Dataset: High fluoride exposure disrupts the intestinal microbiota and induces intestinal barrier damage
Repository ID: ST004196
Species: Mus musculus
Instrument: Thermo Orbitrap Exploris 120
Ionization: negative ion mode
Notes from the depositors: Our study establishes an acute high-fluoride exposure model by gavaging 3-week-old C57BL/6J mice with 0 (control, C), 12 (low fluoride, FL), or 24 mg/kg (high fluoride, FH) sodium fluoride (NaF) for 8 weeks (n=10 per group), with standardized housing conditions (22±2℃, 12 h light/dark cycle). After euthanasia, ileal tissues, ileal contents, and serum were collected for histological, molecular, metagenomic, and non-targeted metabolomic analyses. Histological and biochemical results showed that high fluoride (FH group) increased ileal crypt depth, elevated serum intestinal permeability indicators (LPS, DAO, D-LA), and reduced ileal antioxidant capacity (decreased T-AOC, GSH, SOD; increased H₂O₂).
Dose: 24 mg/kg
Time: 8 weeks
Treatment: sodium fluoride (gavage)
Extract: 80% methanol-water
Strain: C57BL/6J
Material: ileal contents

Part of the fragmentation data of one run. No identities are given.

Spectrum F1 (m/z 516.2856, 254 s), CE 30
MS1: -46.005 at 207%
MZ        Abund
===================
373.130   8
387.148   7
516.284   1000

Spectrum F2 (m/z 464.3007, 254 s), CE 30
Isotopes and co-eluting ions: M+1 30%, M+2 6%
MZ        Abund
===================
74.025    51
464.300   1000

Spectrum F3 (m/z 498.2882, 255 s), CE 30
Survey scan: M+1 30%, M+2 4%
MZ        Abund
===================
498.095   7
498.287   1000
498.440   6
498.479   7

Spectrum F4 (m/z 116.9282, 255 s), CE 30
MZ        Abund
===================
73.029    74
99.009    9
99.926    15
116.928   1000

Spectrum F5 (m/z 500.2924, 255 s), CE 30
MZ        Abund
===================
297.118   46
464.301   15
500.289   1000

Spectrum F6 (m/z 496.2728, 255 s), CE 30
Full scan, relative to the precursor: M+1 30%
MZ        Abund
===================
496.081   6
496.120   6
496.272   1000
496.464   7

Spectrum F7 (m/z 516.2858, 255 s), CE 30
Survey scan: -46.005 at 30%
MZ        Abund
===================
100.933   13
116.928   7
297.120   9
305.122   9
388.147   5
393.064   5
425.303   5
469.294   9
473.291   19
481.317   9
499.276   7
516.286   1000

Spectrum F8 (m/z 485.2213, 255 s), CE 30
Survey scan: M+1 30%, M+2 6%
MZ        Abund
===================
53.911    6
53.914    43
96.960    44
98.956    28
98.964    6
439.270   9
485.219   1000

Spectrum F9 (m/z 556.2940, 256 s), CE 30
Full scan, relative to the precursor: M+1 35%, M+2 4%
MZ        Abund
===================
496.272   16
556.293   1000

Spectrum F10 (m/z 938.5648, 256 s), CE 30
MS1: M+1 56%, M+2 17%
MZ        Abund
===================
514.283   1000
515.286   80

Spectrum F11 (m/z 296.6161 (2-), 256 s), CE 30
MZ        Abund
===================
96.960    27
296.616   1000
496.273   26
497.279   8

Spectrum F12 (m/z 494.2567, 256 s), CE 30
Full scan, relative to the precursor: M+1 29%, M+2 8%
MZ        Abund
===================
54.918    42
448.305   14
494.255   1000

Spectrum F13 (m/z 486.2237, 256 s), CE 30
MZ        Abund
===================
53.914    11
54.026    43
54.028    7
96.960    27
98.955    13
486.222   1000

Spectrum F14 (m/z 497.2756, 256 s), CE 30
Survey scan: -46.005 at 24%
MZ        Abund
===================
496.273   317
497.081   7
497.275   1000
497.468   6

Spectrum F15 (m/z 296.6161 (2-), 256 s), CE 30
MZ        Abund
===================
96.960    288
296.617   577
298.117   1000
496.273   76
497.277   219
498.275   90

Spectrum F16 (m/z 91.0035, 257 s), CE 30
MZ        Abund
===================
44.998    1000

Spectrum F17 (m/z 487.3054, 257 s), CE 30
MZ        Abund
===================
96.960    13
487.305   1000

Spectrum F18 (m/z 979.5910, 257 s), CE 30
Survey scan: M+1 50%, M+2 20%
MZ        Abund
===================
514.282   1000
515.286   52

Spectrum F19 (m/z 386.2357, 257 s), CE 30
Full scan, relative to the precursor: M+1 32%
MZ        Abund
===================
386.235   1000
386.337   5
386.367   7

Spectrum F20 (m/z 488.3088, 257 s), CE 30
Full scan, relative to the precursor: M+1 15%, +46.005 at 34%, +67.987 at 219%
MZ        Abund
===================
96.960    14
488.309   1000

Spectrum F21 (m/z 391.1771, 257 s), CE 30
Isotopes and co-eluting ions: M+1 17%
MZ        Abund
===================
63.962    8
78.959    70
79.957    81
80.965    78
96.960    7
96.969    13
185.118   7
207.070   8
219.070   14
221.085   7
263.095   14
291.090   7
291.196   29
293.211   7
309.206   100
311.223   20
373.172   17
391.180   1000

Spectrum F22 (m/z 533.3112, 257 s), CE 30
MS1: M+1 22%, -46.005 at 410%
MZ        Abund
===================
80.965    39
305.248   32
395.257   65
451.282   87
465.307   71
487.306   1000
488.308   72
533.305   793

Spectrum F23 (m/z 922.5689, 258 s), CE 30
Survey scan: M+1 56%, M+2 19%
MZ        Abund
===================
498.288   173
514.283   1000
515.286   74

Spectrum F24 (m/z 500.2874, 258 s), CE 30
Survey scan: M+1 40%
MZ        Abund
===================
297.118   8
464.301   17
500.289   1000

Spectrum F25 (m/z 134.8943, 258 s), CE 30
MZ        Abund
===================
134.866   81
134.894   1000
134.915   5
134.921   6
135.031   7

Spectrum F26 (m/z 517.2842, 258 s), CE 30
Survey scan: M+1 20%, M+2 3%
MZ        Abund
===================
473.290   8
517.285   1000

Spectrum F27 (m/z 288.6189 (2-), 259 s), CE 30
MZ        Abund
===================
79.957    11
96.960    36
288.618   1000
479.267   11
480.277   17
481.277   6

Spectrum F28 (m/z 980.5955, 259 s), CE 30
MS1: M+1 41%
MZ        Abund
===================
498.288   46
514.283   1000
515.286   556
516.285   118
517.285   44

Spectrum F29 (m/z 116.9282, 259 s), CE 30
MZ        Abund
===================
73.029    44
99.009    5
99.926    15
116.928   1000

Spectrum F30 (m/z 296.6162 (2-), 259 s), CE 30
MZ        Abund
===================
96.960    361
296.617   964
298.117   1000
496.272   109
497.275   256
498.275   94
